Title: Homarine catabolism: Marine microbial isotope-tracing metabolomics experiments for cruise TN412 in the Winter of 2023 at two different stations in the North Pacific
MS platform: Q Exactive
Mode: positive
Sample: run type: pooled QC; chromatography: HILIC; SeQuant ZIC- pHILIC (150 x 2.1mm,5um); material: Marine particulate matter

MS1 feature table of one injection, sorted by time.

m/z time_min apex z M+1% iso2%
162.929 13.33 6.2e4 - - -
89.035 13.33 6.0e4 - - -
126.066 13.33 5.9e4 - - -
90.526 13.33 5.6e4 - - -
114.067 13.33 5.6e4 - - -
80.980 13.33 5.6e4 - - -
91.051 13.33 5.5e4 - - -
112.051 13.33 5.4e4 - - -
147.076 13.33 5.2e4 - - -
154.948 13.33 5.1e4 - - -
226.937 13.33 5.0e4 - - -
202.922 13.33 4.6e4 - - -
140.997 13.33 4.5e4 - - -
83.537 13.33 4.3e4 - - -
138.066 13.33 3.4e4 - - -
115.087 13.33 3.3e4 - - -
84.012 13.34 1.7e5 - - -
101.026 13.34 9.4e4 - - -
217.089 13.34 4.5e4 - - -
168.029 13.34 4.1e4 - - -
91.543 13.34 3.6e4 - - -
401.061 13.36 4.1e4 - - -
142.061 13.36 3.9e4 - - -
142.002 13.36 3.4e4 - - -
262.151 13.37 3.7e4 - - -
178.963 13.41 4.5e4 - - -
170.012 13.42 3.1e4 - - -
303.178 13.44 5.8e4 - - -
259.148 13.44 3.2e4 - - -
186.944 13.45 1.5e5 - - -
146.980 13.45 8.0e4 - - -
163.033 13.45 5.4e4 - - -
141.006 13.45 4.0e4 - - -
112.051 13.45 3.9e4 - - -
261.946 13.45 3.5e4 - - -
302.925 13.45 3.4e4 - - -
73.077 13.47 1.4e5 - - -
62.982 13.47 1.1e5 - - -
60.058 13.47 6.9e4 - - -
102.067 13.47 6.0e4 - - -
140.082 13.47 4.9e4 - - -
260.912 13.47 3.1e4 - - -
124.087 13.55 1.3e5 - - -
232.141 13.55 4.6e4 - - -
91.030 13.56 4.1e4 - - -
261.156 13.58 3.3e4 - - -
101.985 13.59 3.8e4 - - -
124.087 13.61 1.5e5 - - -
335.074 13.62 1.4e5 1 13 -
96.081 13.62 4.3e4 - - -
152.055 13.67 7.8e4 - - -
179.997 13.72 4.7e4 - - -
95.050 13.73 8.9e4 - - -
187.144 13.73 4.7e4 - - -
91.030 13.75 3.6e4 - - -
349.055 13.76 3.6e4 - - -
324.059 13.76 3.1e4 - - -
102.034 13.78 8.1e4 - - -
60.058 13.78 4.9e4 - - -
112.051 13.78 4.1e4 - - -
135.102 13.78 3.0e4 - - -
522.204 13.79 8.0e4 - - -
88.076 13.82 2.4e5 - - -
60.058 13.84 6.0e4 - - -
159.016 13.84 3.4e4 - - -
182.078 13.84 3.2e4 - - -
523.207 13.84 3.0e4 - - -
94.546 13.87 9.9e4 - - -
112.051 13.87 3.6e4 - - -
223.987 13.90 6.0e4 - - -
82.538 13.92 1.6e5 - - -
243.033 13.92 3.8e4 - - -
203.053 13.95 8.6e4 - - -
285.093 13.95 6.0e4 - - -
244.067 13.95 3.9e4 - - -
166.071 13.98 4.1e4 - - -
102.092 14.00 1.3e5 - - -
96.081 14.01 4.9e4 - - -
124.087 14.03 1.3e5 - - -
138.027 14.03 3.3e4 - - -
284.988 14.03 3.0e4 - - -
171.960 14.03 3.0e4 - - -
241.019 14.04 7.0e4 - - -
239.964 14.04 3.4e4 - - -
275.091 14.04 3.3e4 - - -
271.008 14.04 3.0e4 - - -
95.050 14.06 7.9e4 - - -
112.051 14.06 3.2e4 - - -
76.076 14.07 6.9e4 - - -
94.546 14.09 1.1e5 - - -
85.077 14.09 6.4e4 - - -
219.990 14.10 7.1e4 - - -
221.024 14.14 7.5e4 - - -
151.035 14.14 4.4e4 - - -
200.042 14.15 4.5e4 - - -
236.953 14.17 6.2e4 - - -
60.058 14.17 5.6e4 - - -
157.980 14.17 4.1e4 - - -
143.049 14.18 2.7e5 - - -
73.077 14.18 1.0e5 - - -
